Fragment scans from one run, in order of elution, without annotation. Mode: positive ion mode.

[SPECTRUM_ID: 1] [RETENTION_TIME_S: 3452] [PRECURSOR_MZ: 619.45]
#ProductMz	Abund
175.133	999
176.136	106
227.200	150
233.174	466
279.101	243
280.104	393
281.107	205
283.262	169
291.216	76
299.258	64
309.228	109
336.167	77
337.169	65
363.301	88
367.267	75
$$$$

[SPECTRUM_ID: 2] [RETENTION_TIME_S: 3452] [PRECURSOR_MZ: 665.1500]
#ProductMz	Abund
175.133	144
177.164	427
189.164	200
259.242	999
260.245	154
269.226	101
361.273	999
362.277	254
363.289	424
383.140	89
439.203	393
440.206	125
495.266	971
496.269	427
497.272	94
551.329	362
552.332	190
647.503	91
$$$$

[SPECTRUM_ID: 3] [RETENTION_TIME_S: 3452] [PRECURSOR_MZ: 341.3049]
#ProductMz	Abund
55.055	154
57.071	999
67.055	122
69.071	392
71.086	784
81.070	244
83.086	350
85.102	448
87.045	90
89.060	291
95.086	345
97.102	294
103.076	178
107.086	86
109.101	175
111.117	95
121.101	94
135.117	96
$$$$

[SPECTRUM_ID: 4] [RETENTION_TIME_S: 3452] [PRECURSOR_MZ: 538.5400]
#ProductMz	Abund
117.091	40
123.117	69
227.200	358
281.295	210
282.278	999
283.282	239
284.258	340
299.061	67
299.305	130
522.526	114
$$$$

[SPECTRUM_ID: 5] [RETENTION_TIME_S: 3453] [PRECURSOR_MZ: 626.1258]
#ProductMz	Abund
149.023	271
157.122	131
175.133	300
225.043	57
227.200	999
233.174	104
280.262	44
299.063	49
459.302	184
513.351	46
515.364	700
516.368	171
569.410	42
571.424	53
$$$$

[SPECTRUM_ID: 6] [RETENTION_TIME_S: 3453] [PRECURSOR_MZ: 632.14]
#ProductMz	Abund
175.133	41
279.101	999
280.104	190
283.205	50
335.164	390
336.167	92
391.226	49
$$$$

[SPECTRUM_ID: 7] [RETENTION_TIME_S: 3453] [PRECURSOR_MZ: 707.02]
#ProductMz	Abund
157.122	88
168.078	99
175.133	223
184.073	999
185.077	62
227.200	237
233.175	85
255.232	91
283.262	78
299.257	47
311.294	99
312.297	41
565.518	259
566.520	113
$$$$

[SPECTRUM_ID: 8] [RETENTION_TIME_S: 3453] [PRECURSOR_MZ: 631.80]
#ProductMz	Abund
175.133	47
279.101	999
280.104	172
283.205	47
335.164	392
336.167	82
391.226	57
$$$$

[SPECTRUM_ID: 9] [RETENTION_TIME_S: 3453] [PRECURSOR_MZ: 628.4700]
#ProductMz	Abund
149.023	167
157.122	99
175.133	253
227.200	999
228.204	157
233.174	88
459.302	215
460.307	87
515.365	718
516.368	320
517.372	65
571.424	68
$$$$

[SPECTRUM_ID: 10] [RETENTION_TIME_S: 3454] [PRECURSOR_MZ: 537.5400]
#ProductMz	Abund
123.117	112
137.132	48
254.248	49
281.295	247
282.278	999
283.283	224
299.061	74
299.305	125
$$$$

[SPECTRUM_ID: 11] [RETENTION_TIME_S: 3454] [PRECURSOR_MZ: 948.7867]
#ProductMz	Abund
71.086	132
149.023	999
150.027	83
167.034	125
299.258	41
$$$$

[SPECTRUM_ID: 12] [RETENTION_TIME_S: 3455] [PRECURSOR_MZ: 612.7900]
#ProductMz	Abund
133.086	78
149.023	81
157.122	219
175.133	551
227.200	999
228.204	114
233.175	229
239.094	72
279.101	468
285.009	165
299.061	96
325.273	231
326.276	89
355.070	141
356.070	66
487.321	71
502.343	102
558.409	78
$$$$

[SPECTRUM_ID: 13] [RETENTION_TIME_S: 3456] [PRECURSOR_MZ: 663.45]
#ProductMz	Abund
149.132	53
175.133	128
177.164	285
189.164	130
233.174	54
259.242	635
269.226	69
361.273	756
383.139	79
439.203	370
440.207	118
495.266	999
496.270	355
497.273	63
551.328	423
552.332	152
607.391	87
647.501	116
$$$$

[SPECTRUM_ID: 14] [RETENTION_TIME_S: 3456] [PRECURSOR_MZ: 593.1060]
#ProductMz	Abund
149.023	64
157.122	104
175.133	231
233.174	96
239.094	59
266.284	222
278.284	999
279.287	82
280.264	63
285.009	207
290.284	641
291.287	81
294.278	112
296.294	95
299.061	222
308.294	90
325.273	81
355.069	134
$$$$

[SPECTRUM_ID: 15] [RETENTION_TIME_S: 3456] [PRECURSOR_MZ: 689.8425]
#ProductMz	Abund
149.023	526
157.122	400
159.138	89
167.034	77
175.133	999
176.136	119
184.073	160
227.200	496
228.204	78
233.175	491
255.232	141
283.262	100
291.215	94
311.294	212
312.298	84
357.263	99
551.503	66
687.497	276
$$$$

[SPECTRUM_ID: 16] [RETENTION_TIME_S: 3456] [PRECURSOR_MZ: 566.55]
#ProductMz	Abund
175.133	62
227.201	185
266.284	115
278.284	999
279.287	221
296.295	134
299.258	108
$$$$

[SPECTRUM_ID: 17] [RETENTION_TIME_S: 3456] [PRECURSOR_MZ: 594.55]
#ProductMz	Abund
157.122	81
175.133	186
233.174	82
266.284	227
278.284	999
279.288	199
285.009	167
290.284	593
291.287	147
292.299	115
294.279	111
296.295	90
299.062	239
311.258	83
313.273	221
325.273	111
355.069	116
561.488	127
$$$$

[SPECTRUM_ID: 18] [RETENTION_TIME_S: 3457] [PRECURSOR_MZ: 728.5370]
#ProductMz	Abund
157.122	140
168.078	264
175.133	421
233.175	184
236.149	722
237.152	111
255.232	125
264.268	110
456.368	288
457.371	123
470.384	381
471.387	172
474.379	502
475.382	233
488.394	999
489.398	516
490.401	123
726.624	823
$$$$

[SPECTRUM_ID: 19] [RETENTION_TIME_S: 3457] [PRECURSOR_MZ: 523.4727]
#ProductMz	Abund
55.055	164
57.034	136
57.071	827
59.050	675
67.055	306
69.071	645
71.086	805
81.071	830
83.086	426
85.102	573
95.086	999
97.102	346
109.102	522
111.117	160
117.091	137
123.117	295
137.132	138
227.201	192
$$$$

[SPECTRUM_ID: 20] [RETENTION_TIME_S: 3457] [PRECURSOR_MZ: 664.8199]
#ProductMz	Abund
175.133	133
177.164	437
189.164	189
259.242	907
260.245	184
269.226	102
361.273	999
362.277	218
383.140	86
439.203	328
440.206	117
495.266	843
496.269	379
497.273	75
551.329	297
552.333	147
607.391	77
647.503	127
$$$$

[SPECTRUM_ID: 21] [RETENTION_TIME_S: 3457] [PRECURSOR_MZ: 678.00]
#ProductMz	Abund
149.023	61
157.122	150
175.133	351
227.200	51
233.174	144
439.202	164
495.266	999
551.328	554
607.392	169
$$$$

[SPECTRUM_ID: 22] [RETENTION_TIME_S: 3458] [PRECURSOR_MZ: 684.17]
#ProductMz	Abund
149.023	75
163.148	69
175.133	139
177.164	899
178.167	131
189.164	358
259.242	999
260.245	251
261.258	106
359.028	72
361.273	691
362.277	237
363.288	348
364.292	73
460.400	991
461.403	280
496.269	76
647.503	79
$$$$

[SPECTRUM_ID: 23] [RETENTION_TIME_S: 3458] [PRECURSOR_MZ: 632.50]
#ProductMz	Abund
175.133	42
227.143	41
279.101	999
280.105	203
283.205	45
335.164	371
336.167	100
391.227	50
$$$$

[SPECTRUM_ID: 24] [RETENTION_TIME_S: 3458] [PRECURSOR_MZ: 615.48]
#ProductMz	Abund
227.200	49
279.101	999
280.104	207
335.164	131
$$$$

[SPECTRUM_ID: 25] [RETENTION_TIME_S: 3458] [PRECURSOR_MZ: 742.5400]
#ProductMz	Abund
157.122	300
168.078	372
175.133	787
184.073	748
197.081	298
223.063	999
225.043	562
227.200	376
233.175	326
236.149	212
239.095	507
285.009	199
299.061	804
359.028	321
413.266	404
488.394	349
603.534	805
740.641	256
$$$$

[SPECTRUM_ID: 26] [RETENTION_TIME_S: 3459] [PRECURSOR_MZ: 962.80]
#ProductMz	Abund
221.084	150
225.043	360
227.021	70
239.095	361
281.050	110
285.009	355
299.061	999
299.258	330
300.062	195
309.279	182
313.273	287
341.017	72
344.976	209
355.070	254
359.028	739
360.028	175
537.488	764
538.491	311
$$$$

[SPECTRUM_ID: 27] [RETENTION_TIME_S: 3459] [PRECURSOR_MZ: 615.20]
#ProductMz	Abund
175.133	50
227.200	45
279.101	999
280.104	202
335.164	126
$$$$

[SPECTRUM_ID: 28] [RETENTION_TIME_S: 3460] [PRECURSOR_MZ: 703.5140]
#ProductMz	Abund
149.023	333
157.122	280
168.078	999
175.133	714
184.073	251
227.200	956
233.174	263
255.231	164
283.263	186
297.258	169
311.294	726
312.328	163
357.263	257
461.401	168
462.409	221
463.410	226
563.502	226
701.637	273
$$$$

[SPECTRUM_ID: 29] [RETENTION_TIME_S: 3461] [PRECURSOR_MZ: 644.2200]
#ProductMz	Abund
133.086	121
149.023	128
157.122	415
159.138	108
175.133	999
176.136	106
227.199	90
233.174	410
255.231	179
299.258	85
459.301	83
513.349	128
515.365	898
516.367	391
569.411	285
570.414	186
571.425	193
572.432	108
$$$$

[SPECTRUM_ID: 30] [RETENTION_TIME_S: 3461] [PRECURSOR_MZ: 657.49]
#ProductMz	Abund
149.023	85
157.122	457
159.138	78
173.117	70
175.133	999
176.136	126
227.200	949
228.204	199
233.175	465
234.177	66
251.185	88
291.216	99
309.227	71
367.267	81
389.250	66
505.333	61
563.377	76
621.414	81
$$$$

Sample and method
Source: Theonella swinhoei
Acquired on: Q Exactive
Preparation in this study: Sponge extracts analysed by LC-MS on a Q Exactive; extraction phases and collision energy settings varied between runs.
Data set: Theonella swinhoei (white chemotype)
